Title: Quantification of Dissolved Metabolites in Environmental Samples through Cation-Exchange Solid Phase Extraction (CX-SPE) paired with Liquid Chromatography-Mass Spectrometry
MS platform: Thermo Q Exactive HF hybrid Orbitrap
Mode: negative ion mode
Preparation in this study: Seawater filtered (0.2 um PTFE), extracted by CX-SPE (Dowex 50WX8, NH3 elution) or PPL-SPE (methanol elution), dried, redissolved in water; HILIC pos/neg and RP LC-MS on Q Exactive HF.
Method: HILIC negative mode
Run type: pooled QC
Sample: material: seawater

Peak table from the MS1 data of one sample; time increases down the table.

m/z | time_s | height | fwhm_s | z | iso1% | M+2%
134.046 | 224 | 1.9e5 | 31 | - | - | -
242.013 | 224 | 1.4e5 | 13 | - | - | -
155.071 | 224 | 1.2e5 | 5 | - | - | -
167.053 | 224 | 1.2e5 | 20 | - | - | -
154.062 | 224 | 4.6e4 | 19 | - | - | -
174.954 | 224 | 8.2e4 | 102 | - | - | -
201.023 | 225 | 3.2e5 | 9 | 1 | 8 | -
122.024 | 225 | 2.9e5 | 47 | - | - | -
199.062 | 225 | 5.9e4 | 18 | - | - | -
178.073 | 225 | 4.0e4 | 7 | - | - | -
155.988 | 226 | 1.5e5 | 6 | - | - | -
204.089 | 226 | 7.5e4 | 32 | - | - | -
134.059 | 226 | 7.0e4 | 27 | - | - | -
155.035 | 226 | 6.1e4 | 24 | - | - | -
189.981 | 226 | 5.3e4 | 9 | - | - | -
146.047 | 226 | 5.3e4 | 14 | - | - | -
203.057 | 226 | 4.3e4 | 12 | - | - | -
209.987 | 226 | 3.8e4 | 6 | - | - | -
61.017 | 227 | 1.2e5 | 8 | - | - | -
207.066 | 228 | 5.1e4 | 6 | - | - | -
218.105 | 228 | 4.7e4 | 33 | - | - | -
182.047 | 228 | 4.1e4 | 13 | - | - | -
252.101 | 228 | 3.8e4 | 9 | - | - | -
202.979 | 229 | 1.3e5 | 12 | - | - | -
242.105 | 229 | 5.0e4 | 19 | - | - | -
94.963 | 229 | 4.9e4 | 45 | - | - | -
204.976 | 229 | 4.3e4 | 9 | - | - | -
145.983 | 229 | 4.1e4 | 27 | - | - | -
173.013 | 229 | 4.1e4 | 9 | - | - | -
243.088 | 229 | 3.9e4 | 65 | - | - | -
103.039 | 230 | 1.1e5 | 24 | - | - | -
188.939 | 230 | 7.8e4 | 162 | - | - | -
94.997 | 230 | 5.5e4 | 45 | - | - | -
153.030 | 230 | 5.2e4 | 25 | - | - | -
197.083 | 230 | 5.0e4 | 15 | - | - | -
134.972 | 230 | 4.5e4 | 140 | - | - | -
227.571 | 230 | 4.2e4 | 12 | - | - | -
269.042 | 231 | 1.6e5 | 7 | - | - | -
111.008 | 232 | 3.8e4 | 33 | - | - | -
156.066 | 233 | 5.7e4 | 25 | - | - | -
255.101 | 233 | 5.0e4 | 12 | - | - | -
198.954 | 233 | 4.4e4 | 42 | - | - | -
141.961 | 233 | 4.3e4 | 19 | - | - | -
182.009 | 233 | 4.2e4 | 20 | - | - | -
240.089 | 233 | 3.8e4 | 27 | - | - | -
122.035 | 234 | 2.9e5 | 4 | - | - | -
186.078 | 234 | 2.8e5 | 21 | - | - | -
66.009 | 234 | 2.4e5 | 4 | - | - | -
175.062 | 234 | 2.3e5 | 11 | - | - | -
96.056 | 234 | 2.2e5 | 15 | - | - | -
138.067 | 234 | 2.1e5 | 11 | - | - | -
162.067 | 234 | 2.0e5 | 12 | - | - | -
99.019 | 234 | 2.0e5 | 8 | - | - | -
172.062 | 234 | 1.9e5 | 37 | - | - | -
194.076 | 234 | 1.8e5 | 49 | - | - | -
135.067 | 234 | 1.8e5 | 11 | - | - | -
108.019 | 234 | 1.8e5 | 4 | - | - | -
146.072 | 234 | 1.7e5 | 36 | - | - | -
61.002 | 234 | 1.7e5 | 5 | - | - | -
121.040 | 234 | 1.7e5 | 36 | - | - | -
116.024 | 234 | 1.6e5 | 8 | - | - | -
149.046 | 234 | 1.5e5 | 11 | - | - | -
184.062 | 234 | 1.2e5 | 40 | - | - | -
164.108 | 234 | 1.2e5 | 5 | - | - | -
69.008 | 234 | 1.1e5 | 4 | - | - | -
202.074 | 234 | 1.1e5 | 8 | - | - | -
174.078 | 234 | 1.1e5 | 13 | - | - | -
160.062 | 234 | 9.8e4 | 7 | - | - | -
135.056 | 234 | 9.7e4 | 5 | - | - | -
210.078 | 234 | 9.2e4 | 5 | - | - | -
79.029 | 234 | 9.0e4 | 11 | - | - | -
110.043 | 234 | 8.8e4 | 4 | - | - | -
98.035 | 234 | 8.3e4 | 7 | - | - | -
164.035 | 234 | 8.2e4 | 11 | - | - | -
191.094 | 234 | 8.0e4 | 7 | - | - | -
84.027 | 234 | 7.9e4 | 5 | - | - | -
199.074 | 234 | 7.2e4 | 4 | - | - | -
117.045 | 234 | 6.3e4 | 9 | - | - | -
188.057 | 234 | 6.2e4 | 5 | - | - | -
243.100 | 234 | 5.7e4 | 14 | - | - | -
176.057 | 234 | 5.2e4 | 14 | - | - | -
229.085 | 234 | 5.0e4 | 7 | - | - | -
150.086 | 234 | 4.6e4 | 13 | - | - | -
164.065 | 234 | 4.5e4 | 24 | - | - | -
125.071 | 234 | 4.2e4 | 41 | - | - | -
137.071 | 234 | 4.1e4 | 23 | - | - | -
164.057 | 234 | 3.9e4 | 5 | - | - | -
119.048 | 234 | 3.9e4 | 12 | - | - | -
146.035 | 235 | 9.4e4 | 48 | - | - | -
169.052 | 235 | 5.5e4 | 10 | - | - | -
147.031 | 235 | 5.3e4 | 7 | - | - | -
189.089 | 235 | 4.4e4 | 23 | - | - | -
147.056 | 235 | 4.1e4 | 38 | - | - | -
95.060 | 239 | 6.2e4 | 42 | - | - | -
183.008 | 240 | 1.0e5 | 24 | - | - | -
195.082 | 240 | 6.7e4 | 40 | - | - | -
137.046 | 240 | 6.6e4 | 19 | - | - | -
78.973 | 240 | 5.3e4 | 101 | - | - | -
61.027 | 240 | 6.9e4 | 37 | - | - | -
164.002 | 241 | 2.6e5 | 18 | - | - | -
116.029 | 242 | 1.2e5 | 9 | - | - | -
123.019 | 242 | 5.5e4 | 24 | - | - | -
84.950 | 243 | 1.2e5 | 11 | - | - | -
227.569 | 243 | 4.0e4 | 9 | - | - | -
111.019 | 244 | 2.8e5 | 16 | - | - | -
162.023 | 244 | 4.9e4 | 23 | - | - | -
170.082 | 244 | 4.6e4 | 17 | - | - | -
61.011 | 244 | 4.2e4 | 9 | - | - | -
122.035 | 245 | 3.0e5 | 6 | - | - | -
198.078 | 245 | 2.3e5 | 5 | - | - | -
61.002 | 245 | 1.3e5 | 7 | - | - | -
167.053 | 245 | 1.2e5 | 24 | - | - | -
113.035 | 245 | 1.0e5 | 17 | - | - | -
196.065 | 245 | 1.0e5 | 84 | - | - | -
142.040 | 245 | 9.4e4 | 4 | - | - | -
108.039 | 245 | 9.1e4 | 13 | - | - | -
228.089 | 245 | 8.2e4 | 18 | - | - | -
237.090 | 245 | 8.2e4 | 22 | - | - | -
227.105 | 245 | 7.9e4 | 10 | - | - | -
119.034 | 245 | 7.4e4 | 7 | - | - | -
230.105 | 245 | 7.2e4 | 9 | - | - | -
201.089 | 245 | 7.2e4 | 10 | - | - | -
223.074 | 245 | 6.4e4 | 13 | - | - | -
205.073 | 245 | 5.9e4 | 9 | - | - | -
131.043 | 245 | 5.7e4 | 14 | - | - | -
172.070 | 245 | 5.6e4 | 12 | - | - | -
241.085 | 245 | 5.5e4 | 25 | - | - | -
121.059 | 245 | 5.3e4 | 14 | - | - | -
180.078 | 245 | 5.0e4 | 8 | - | - | -
170.046 | 245 | 4.9e4 | 11 | - | - | -
176.094 | 245 | 4.5e4 | 44 | - | - | -
193.073 | 245 | 4.5e4 | 19 | - | - | -
155.018 | 245 | 4.4e4 | 11 | - | - | -
209.999 | 247 | 2.6e5 | 39 | - | - | -
153.019 | 247 | 2.4e5 | 13 | - | - | -
109.029 | 247 | 6.1e4 | 13 | - | - | -
221.155 | 247 | 5.6e4 | 54 | - | - | -
228.070 | 247 | 3.8e4 | 34 | - | - | -
61.017 | 248 | 1.4e5 | 10 | - | - | -
61.017 | 249 | 9.8e4 | 18 | - | - | -
173.986 | 250 | 1.3e5 | 11 | - | - | -
108.021 | 250 | 4.1e4 | 12 | - | - | -
100.003 | 251 | 4.2e4 | 37 | - | - | -
212.019 | 254 | 5.0e4 | 8 | - | - | -
94.963 | 254 | 4.5e4 | 33 | - | - | -
257.240 | 255 | 4.0e4 | 32 | - | - | -
242.013 | 256 | 1.9e5 | 18 | - | - | -
243.009 | 257 | 5.7e4 | 12 | - | - | -
138.067 | 257 | 2.8e5 | 5 | - | - | -
107.024 | 257 | 2.6e5 | 4 | - | - | -
108.056 | 257 | 2.5e5 | 5 | - | - | -
177.078 | 257 | 2.4e5 | 8 | - | - | -
108.019 | 257 | 2.3e5 | 7 | - | - | -
123.067 | 257 | 2.3e5 | 7 | - | - | -
173.083 | 257 | 2.3e5 | 9 | - | - | -
135.067 | 257 | 2.2e5 | 5 | - | - | -
162.078 | 257 | 2.2e5 | 6 | - | - | -
134.072 | 257 | 1.9e5 | 7 | - | - | -
93.008 | 257 | 1.8e5 | 5 | - | - | -
121.040 | 257 | 1.6e5 | 7 | - | - | -
69.008 | 257 | 1.5e5 | 7 | - | - | -
104.024 | 257 | 1.2e5 | 5 | - | - | -
174.078 | 257 | 1.2e5 | 7 | - | - | -
79.029 | 257 | 1.2e5 | 8 | - | - | -
94.040 | 257 | 1.1e5 | 7 | - | - | -
109.051 | 257 | 1.0e5 | 8 | - | - | -
151.062 | 257 | 9.2e4 | 17 | - | - | -
256.029 | 257 | 8.8e4 | 16 | - | - | -
140.046 | 257 | 7.1e4 | 21 | - | - | -
179.057 | 257 | 6.9e4 | 10 | - | - | -
94.004 | 257 | 6.2e4 | 8 | - | - | -
191.057 | 257 | 5.8e4 | 46 | - | - | -
192.030 | 257 | 5.6e4 | 19 | - | - | -
178.073 | 257 | 5.5e4 | 10 | - | - | -
93.045 | 257 | 5.4e4 | 7 | - | - | -
162.030 | 257 | 5.2e4 | 9 | - | - | -
137.071 | 257 | 5.1e4 | 15 | - | - | -
176.057 | 257 | 5.1e4 | 42 | - | - | -
180.077 | 257 | 4.7e4 | 8 | - | - | -
205.073 | 257 | 4.7e4 | 9 | - | - | -
134.054 | 257 | 4.4e4 | 8 | - | - | -
158.126 | 257 | 4.3e4 | 59 | - | - | -
346.872 | 257 | 4.2e4 | 36 | - | - | -
197.083 | 257 | 4.0e4 | 21 | - | - | -
223.074 | 257 | 4.0e4 | 8 | - | - | -
200.002 | 258 | 1.8e5 | 17 | - | - | -
61.027 | 258 | 6.1e4 | 6 | - | - | -
471.944 | 258 | 4.1e4 | 13 | - | - | -
183.004 | 258 | 4.1e4 | 13 | - | - | -
79.956 | 259 | 2.6e5 | 53 | - | - | -
161.035 | 259 | 1.0e5 | 18 | - | - | -
140.985 | 259 | 4.9e4 | 11 | - | - | -
147.031 | 259 | 4.5e4 | 14 | - | - | -
61.009 | 259 | 3.8e4 | 25 | - | - | -
167.053 | 260 | 9.5e4 | 10 | - | - | -
210.501 | 260 | 5.6e4 | 42 | - | - | -
288.910 | 260 | 4.8e4 | 83 | - | - | -
139.975 | 260 | 4.5e4 | 36 | - | - | -
260.130 | 260 | 4.2e4 | 71 | - | - | -
312.173 | 260 | 4.0e4 | 69 | - | - | -
